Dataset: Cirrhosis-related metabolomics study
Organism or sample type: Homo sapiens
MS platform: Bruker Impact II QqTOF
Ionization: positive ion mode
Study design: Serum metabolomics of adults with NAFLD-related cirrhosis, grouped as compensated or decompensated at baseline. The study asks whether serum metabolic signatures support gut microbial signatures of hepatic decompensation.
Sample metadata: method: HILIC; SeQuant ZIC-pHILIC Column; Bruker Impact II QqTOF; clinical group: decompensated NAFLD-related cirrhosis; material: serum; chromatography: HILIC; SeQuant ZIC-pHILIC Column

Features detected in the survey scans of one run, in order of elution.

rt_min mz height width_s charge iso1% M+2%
6.13 811.613 9.6e2 78 - - -
6.13 809.598 6.4e2 75 - - -
6.13 86.064 6.4e2 15 - - -
6.18 90.059 2.4e3 23 - - -
6.18 504.218 8.0e2 25 - - -
6.18 733.567 7.4e2 49 - - -
6.23 127.080 1.4e3 20 - - -
6.23 203.098 1.4e3 15 - - -
6.23 509.388 7.0e2 67 - - -
6.23 129.060 6.0e2 28 - - -
6.27 602.363 1.9e3 40 - - -
6.27 79.079 8.5e2 89 - - -
6.27 195.129 5.1e2 51 - - -
6.32 154.067 2.6e3 14 - - -
6.32 276.133 1.2e3 25 - - -
6.32 282.107 7.5e2 28 - - -
6.32 570.354 7.0e2 17 - - -
6.37 560.314 1.2e3 11 - - -
6.37 548.372 9.9e2 22 - - -
6.37 221.108 9.7e2 14 - - -
6.42 217.125 1.2e3 19 - - -
6.42 215.135 1.1e3 34 - - -
6.42 828.489 9.3e2 19 - - -
6.42 165.081 7.3e2 28 - - -
6.42 603.365 6.2e2 43 - - -
6.42 730.604 6.0e2 64 - - -
6.42 734.580 5.7e2 37 - - -
6.46 783.584 2.0e3 84 - - -
6.46 163.065 1.5e3 22 - - -
6.46 197.124 6.8e2 43 - - -
6.46 233.154 6.8e2 34 - - -
6.50 194.124 1.3e3 16 - - -
6.50 812.625 8.1e2 91 1 65 -
6.50 641.374 4.9e2 22 - - -
6.50 789.624 4.3e2 28 - - -
6.50 333.152 4.2e2 11 - - -
6.55 139.054 2.5e3 14 - - -
6.55 206.123 1.2e3 14 - - -
6.55 519.333 8.9e2 52 - - -
6.55 516.835 8.9e2 38 - - -
6.60 509.830 9.0e2 27 - - -
6.60 236.135 8.6e2 20 - - -
6.60 762.601 8.5e2 67 - - -
6.60 527.389 7.4e2 84 - - -
6.60 435.260 6.3e2 75 - - -
6.60 508.819 5.7e2 15 - - -
6.60 586.866 5.3e2 27 - - -
6.64 312.136 1.3e3 17 - - -
6.64 158.087 1.1e3 19 - - -
6.64 296.123 9.9e2 50 - - -
6.64 180.093 9.6e2 20 - - -
6.64 315.238 7.3e2 43 - - -
6.64 626.896 7.2e2 24 - - -
6.64 113.064 5.3e2 17 - - -
6.69 508.385 1.9e3 87 - - -
6.69 257.120 1.3e3 20 - - -
6.69 142.066 6.4e2 12 - - -
6.69 648.406 6.2e2 15 - - -
6.69 311.207 6.1e2 43 - - -
6.69 393.249 4.7e2 25 - - -
6.69 144.987 4.3e2 20 - - -
6.74 626.362 2.7e3 27 1 40 -
6.74 660.402 1.7e3 21 1 59 -
6.74 572.374 1.6e3 29 2 58 -
6.74 911.448 1.4e3 18 1 40 -
6.74 808.595 1.3e3 84 - - -
6.74 144.107 1.2e3 36 - - -
6.74 627.903 1.2e3 27 - - -
6.74 565.365 1.0e3 24 2 67 -
6.74 629.411 7.6e2 24 - - -
6.74 531.340 4.1e2 18 - - -
6.79 275.191 1.6e3 13 - - -
6.79 620.900 6.3e2 24 2 107 -
6.79 415.218 5.7e2 37 - - -
6.83 162.081 1.8e3 24 - - -
6.83 144.071 1.4e3 24 - - -
6.83 564.358 7.5e2 24 - - -
6.83 680.490 7.3e2 72 - - -
6.83 338.348 7.1e2 46 - - -
6.83 682.426 5.6e2 27 - - -
6.83 730.545 5.6e2 70 - - -
6.83 692.956 3.9e2 18 - - -
6.86 636.420 5.9e2 24 - - -
6.90 163.048 2.6e3 12 - - -
6.90 202.150 1.8e3 21 - - -
6.90 145.037 1.0e3 27 - - -
6.90 659.386 9.5e2 12 - - -
6.90 180.108 8.3e2 15 - - -
6.90 811.623 7.7e2 20 - - -
6.90 151.102 7.0e2 18 - - -
6.90 734.579 6.8e2 28 - - -
6.90 168.075 6.5e2 35 - - -
6.90 620.892 6.2e2 27 - - -
6.90 683.942 5.9e2 18 2 74 -
6.90 642.402 5.2e2 18 - - -
6.95 114.071 2.6e3 32 - - -
6.95 114.060 2.6e3 13 - - -
6.95 246.213 1.8e3 62 - - -
6.95 132.070 1.3e3 18 - - -
6.95 692.458 6.9e2 15 - - -
7.04 167.097 1.3e3 10 - - -
7.04 762.401 8.6e2 12 - - -
7.04 641.376 7.3e2 15 - - -
7.04 281.112 6.4e2 11 - - -
7.05 159.034 1.7e3 11 - - -
7.05 137.032 7.5e2 13 - - -
7.08 706.598 4.7e2 13 - - -
7.11 197.084 5.7e2 8 - - -
7.11 119.040 9.4e2 8 - - -
7.11 192.108 8.0e2 8 - - -
7.11 686.391 6.9e2 6 - - -
7.14 122.077 8.0e2 8 - - -
7.14 247.099 1.4e3 13 - - -
7.14 147.082 8.5e2 18 - - -
7.14 133.055 7.2e2 14 - - -
7.17 458.211 6.8e2 16 - - -
7.17 495.293 5.0e2 8 - - -
7.18 78.070 9.2e2 9 - - -
7.18 189.080 5.8e2 11 - - -
7.20 471.293 7.4e2 19 - - -
7.25 132.071 5.5e2 22 - - -
7.25 301.126 5.3e2 16 - - -
7.25 188.134 1.2e3 20 - - -
7.25 493.286 6.9e2 10 - - -
7.25 271.098 6.0e2 8 - - -
7.30 188.077 2.6e3 22 - - -
7.30 160.139 1.6e3 15 - - -
7.30 118.055 1.1e3 28 - - -
7.30 181.078 9.4e2 14 - - -
7.35 130.092 1.3e3 19 - - -
7.35 154.023 1.1e3 9 - - -
7.35 166.092 1.0e3 12 - - -
7.45 76.043 8.4e2 18 - - -
7.45 482.337 8.2e2 18 - - -
7.45 812.631 7.6e2 14 - - -
7.45 733.570 5.5e2 27 - - -
7.45 393.248 4.9e2 27 - - -
7.45 380.264 1.2e3 102 - - -
7.45 777.707 7.7e2 12 - - -
7.45 707.440 5.8e2 25 - - -
7.45 730.604 5.4e2 33 - - -
7.49 131.123 6.3e2 24 - - -
7.49 677.556 5.0e2 24 - - -
7.49 435.256 4.4e2 24 - - -
7.50 252.127 6.3e2 12 - - -
7.50 191.170 4.6e2 27 - - -
7.55 116.075 9.0e2 33 - - -
7.55 129.059 5.8e2 21 - - -
7.55 311.207 5.5e2 21 - - -
7.55 86.100 3.9e2 18 - - -
7.60 358.120 1.3e3 15 - - -
7.60 147.071 9.5e2 27 - - -
7.60 123.016 9.1e2 15 - - -
7.60 482.331 7.6e2 38 - - -
7.65 482.366 1.1e3 35 - - -
7.65 102.042 9.9e2 21 - - -
7.70 125.076 8.5e2 51 - - -
7.70 228.202 7.2e2 30 - - -
7.70 168.075 5.8e2 21 - - -
7.70 762.604 5.4e2 44 - - -
7.75 131.021 1.1e3 21 - - -
7.75 291.078 6.2e2 12 - - -
7.75 812.622 5.7e2 59 - - -
7.75 811.676 4.8e2 27 - - -
7.80 268.111 2.2e3 23 - - -
7.80 777.697 7.5e2 24 - - -
7.80 690.575 4.6e2 20 - - -
7.85 172.102 1.9e3 12 - - -
7.90 413.149 1.5e3 14 - - -
7.93 144.094 1.5e3 5 - - -
7.93 886.401 6.8e2 8 - - -
7.93 185.087 6.6e2 8 - - -
7.93 315.241 5.2e2 32 - - -
7.98 123.070 2.1e3 8 - - -
7.98 202.161 1.7e3 11 - - -
7.98 105.059 1.3e3 8 - - -
7.98 168.093 8.2e2 12 - - -
7.98 221.109 6.8e2 30 - - -
7.98 150.081 5.4e2 8 - - -
7.99 201.118 6.7e2 21 - - -
8.04 187.077 1.8e3 16 - - -
8.06 282.108 1.5e3 58 - - -
8.06 199.069 1.0e3 4 - - -
8.06 202.125 4.5e2 13 - - -
8.10 121.127 6.3e2 51 - - -
8.10 118.078 2.4e3 9 - - -
8.10 176.145 2.0e3 15 - - -
8.10 172.102 1.1e3 12 - - -
8.10 613.430 9.6e2 16 - - -
8.10 257.154 5.6e2 10 - - -
8.15 469.330 2.1e3 8 - - -
8.15 106.055 6.6e2 18 - - -
8.19 204.093 2.2e3 15 - - -
8.19 165.082 2.2e3 14 - - -
8.19 140.074 1.7e3 15 - - -
8.19 129.059 1.4e3 17 - - -
8.19 224.119 8.5e2 12 - - -
8.19 272.143 6.3e2 12 - - -
8.19 222.102 5.1e2 9 - - -
8.19 69.037 4.9e2 20 - - -
8.25 155.051 1.9e3 9 - - -
8.25 179.051 1.1e3 9 - - -
8.25 180.093 9.4e2 28 - - -
8.25 186.083 8.2e2 19 - - -
8.29 163.066 1.3e3 19 - - -
8.29 258.118 4.8e2 13 - - -
8.34 72.085 1.7e3 10 - - -
8.34 102.059 9.2e2 15 - - -
8.34 192.076 6.1e2 12 - - -
8.39 201.093 8.6e2 14 - - -
8.45 197.135 6.8e2 16 - - -
8.45 186.119 5.6e2 10 - - -
8.47 103.055 8.7e2 8 - - -
8.48 128.075 5.7e2 10 - - -
8.48 811.609 3.8e2 14 - - -
8.52 114.132 4.4e2 20 - - -
8.53 261.152 2.7e3 11 - - -
8.56 295.135 1.4e3 15 - - -
8.56 158.123 7.1e2 19 - - -
8.56 105.035 5.8e2 24 - - -
8.61 513.745 1.3e3 13 2 53 -
8.61 290.094 7.5e2 16 - - -
8.66 102.096 1.5e3 14 - - -
8.70 284.106 2.6e3 14 - - -
8.70 135.071 1.1e3 11 - - -
8.70 160.139 6.2e2 27 - - -
8.74 431.174 2.5e3 11 - - -
8.74 134.032 1.2e3 14 - - -
8.74 88.043 1.2e3 17 - - -
8.74 388.143 9.9e2 17 - - -
8.79 110.076 8.2e2 12 - - -
8.79 426.367 8.1e2 20 - - -
8.79 812.632 5.7e2 23 - - -
8.84 168.075 2.6e3 36 - - -
8.84 311.208 6.9e2 29 - - -
8.89 333.153 5.6e2 24 - - -
8.94 107.054 2.0e3 15 - - -
8.94 162.118 1.2e3 12 - - -
8.94 100.117 7.2e2 21 - - -
8.94 204.093 6.5e2 30 - - -
8.99 782.340 2.6e3 27 - - -
8.99 789.850 2.4e3 21 - - -
8.99 146.123 1.3e3 18 - - -
8.99 865.383 1.1e3 12 - - -
8.99 148.080 1.1e3 12 - - -
9.04 921.439 1.3e3 21 1 51 -
9.04 283.140 7.4e2 15 - - -
9.09 767.318 7.6e2 15 - - -
9.14 790.347 2.5e3 18 2 50 -
9.14 765.840 1.7e3 24 - - -
9.19 525.749 2.1e3 15 2 80 -
9.19 221.099 1.2e3 39 - - -
9.24 271.082 1.2e3 15 - - -
9.24 759.853 1.1e3 15 - - -
9.24 181.078 7.2e2 27 - - -
9.29 200.134 2.3e3 15 - - -
9.29 591.796 2.3e3 18 2 57 -
9.29 341.181 2.2e3 15 - - -
9.29 121.017 1.9e3 12 - - -
9.29 500.223 1.2e3 12 - - -
9.29 73.032 1.1e3 12 - - -
9.29 786.339 8.0e2 18 - - -
9.29 523.368 5.5e2 15 - - -
9.34 663.326 2.4e3 12 2 75 -
9.34 128.076 1.8e3 12 - - -
9.34 812.625 1.7e3 30 1 47 -
9.34 215.145 1.5e3 15 - - -
9.34 808.595 1.5e3 21 - - -
9.34 756.568 1.2e3 44 - - -
9.34 834.615 6.0e2 15 - - -
9.39 338.162 2.6e3 12 - - -
9.39 144.071 2.3e3 15 - - -
9.39 94.069 2.1e3 12 - - -
9.39 900.382 1.7e3 12 - - -
9.39 597.776 1.5e3 15 2 53 -
9.39 806.577 1.3e3 27 1 55 -
9.39 689.567 1.0e3 36 - - -
9.39 811.676 8.7e2 27 - - -
9.39 228.203 8.6e2 61 - - -
9.39 456.340 7.9e2 12 - - -
9.39 772.597 4.9e2 30 - - -
9.44 810.611 2.5e3 30 1 55 -
9.44 705.594 2.5e3 33 - - -
9.44 426.365 2.3e3 15 - - -
9.44 732.563 2.0e3 45 1 49 -
9.44 398.334 2.0e3 12 - - -
9.44 731.613 1.4e3 33 - - -
9.44 729.600 1.3e3 53 1 67 -
9.44 813.692 8.7e2 27 - - -
9.44 425.352 4.7e2 15 - - -
9.49 400.349 2.4e3 12 - - -
9.49 160.102 1.8e3 9 - - -
9.49 684.830 1.5e3 15 - - -
9.59 168.119 2.5e3 9 - - -
9.59 143.123 1.7e3 21 - - -
9.69 136.053 1.5e3 12 - - -
9.69 217.137 1.4e3 12 - - -
9.74 145.140 1.5e3 12 - - -
9.79 227.096 2.1e3 21 - - -
9.79 230.102 1.7e3 12 - - -
9.79 300.286 1.2e3 30 - - -
9.79 248.120 1.0e3 18 - - -
9.84 97.033 2.3e3 12 - - -
9.84 169.092 2.2e3 12 - - -
9.84 88.043 1.3e3 18 - - -
9.84 146.098 1.2e3 12 - - -
9.84 146.059 1.0e3 18 - - -
9.84 151.082 8.6e2 12 - - -
9.84 99.049 7.9e2 27 - - -
9.84 161.097 5.6e2 35 - - -
9.89 116.076 2.7e3 18 - - -
9.89 229.125 2.2e3 15 - - -
9.89 213.120 1.0e3 38 - - -
9.89 175.078 8.4e2 12 - - -
9.89 157.176 6.3e2 23 - - -
9.93 266.130 2.6e3 15 - - -
9.93 141.045 1.1e3 20 - - -
9.93 226.125 5.6e2 27 - - -
10.04 168.082 1.9e3 12 - - -
10.04 259.100 1.2e3 14 - - -
10.04 663.804 1.2e3 14 - - -
10.04 280.147 9.3e2 12 - - -
10.04 234.084 7.4e2 20 - - -
10.08 655.290 1.0e3 23 - - -
10.13 814.364 1.5e3 11 1 32 -
10.13 152.038 1.3e3 8 - - -
10.17 171.083 5.8e2 26 - - -
10.22 814.871 7.9e2 23 2 61 -
10.22 229.125 2.2e3 12 - - -
10.27 601.078 1.2e3 21 - - -
10.27 707.799 5.0e2 21 - - -
10.32 444.066 2.6e3 18 - - -
10.32 552.071 2.6e3 18 - - -
10.32 740.576 2.5e3 18 1 76 62
10.32 553.069 2.4e3 18 - - -
10.32 739.579 2.4e3 18 - - -
10.32 737.582 2.2e3 18 - - -
10.32 707.084 2.1e3 18 - - -
10.32 738.578 2.0e3 18 - - -
10.32 767.079 1.7e3 15 1 71 -
10.32 819.083 1.7e3 18 - - -
10.32 818.082 1.6e3 18 - - -
10.32 910.087 1.5e3 18 - - -
10.32 873.081 1.5e3 15 - - -
10.32 551.074 1.5e3 18 - - -
10.32 550.071 1.5e3 18 - - -
10.32 340.056 1.5e3 24 - - -
10.32 445.065 1.4e3 12 - - -
10.32 765.080 1.4e3 15 - - -
10.32 874.085 1.4e3 15 1 73 58
10.32 721.063 1.4e3 21 - - -
10.32 654.083 1.3e3 18 - - -
10.32 503.058 1.3e3 18 - - -
10.32 766.079 1.3e3 18 - - -
10.32 908.755 1.2e3 12 - - -
10.32 338.060 1.2e3 18 - - -
10.32 736.582 9.4e2 15 - - -
10.32 793.081 9.2e2 12 1 65 -
10.32 910.751 9.0e2 18 - - -
10.32 71.041 8.7e2 15 - - -
10.32 471.566 8.3e2 15 - - -
10.32 285.056 8.2e2 18 - - -
10.32 605.574 8.2e2 12 - - -
10.32 714.572 7.8e2 12 - - -
10.32 391.062 7.6e2 18 - - -
10.32 713.577 6.9e2 15 - - -
10.32 336.062 6.7e2 21 - - -
10.32 578.570 5.7e2 15 - - -
10.37 150.082 2.6e3 12 - - -
10.37 93.070 2.3e3 12 - - -
10.37 790.583 2.2e3 18 - - -
10.37 821.080 1.7e3 21 1 77 67
10.37 789.587 1.4e3 12 - - -
10.37 820.075 1.4e3 18 - - -
10.37 872.088 1.4e3 15 - - -
10.37 666.065 1.1e3 18 - - -
10.37 764.082 1.0e3 15 - - -
10.37 606.572 9.3e2 18 - - -
10.37 604.573 9.1e2 12 - - -
10.37 181.044 9.0e2 21 - - -
10.37 908.088 8.8e2 15 - - -
10.37 912.079 7.1e2 12 - - -
10.37 911.416 6.9e2 18 - - -
10.37 90.059 6.2e2 15 - - -
10.37 579.572 5.8e2 12 - - -
10.37 505.056 5.7e2 15 - - -
10.37 770.073 5.6e2 12 - - -
10.37 442.070 5.3e2 15 - - -
10.37 166.092 4.3e2 24 - - -
10.37 181.079 3.8e2 23 - - -
10.42 732.082 9.1e2 15 - - -
10.42 581.568 4.6e2 15 - - -
10.47 164.097 1.0e3 12 - - -
10.47 113.004 7.1e2 23 - - -
10.52 115.091 2.6e3 18 - - -
10.52 114.060 2.3e3 15 - - -
10.52 130.102 2.2e3 15 - - -
10.52 175.078 1.2e3 20 - - -
10.57 133.102 1.8e3 15 - - -
10.57 489.233 1.6e3 30 3 91 -
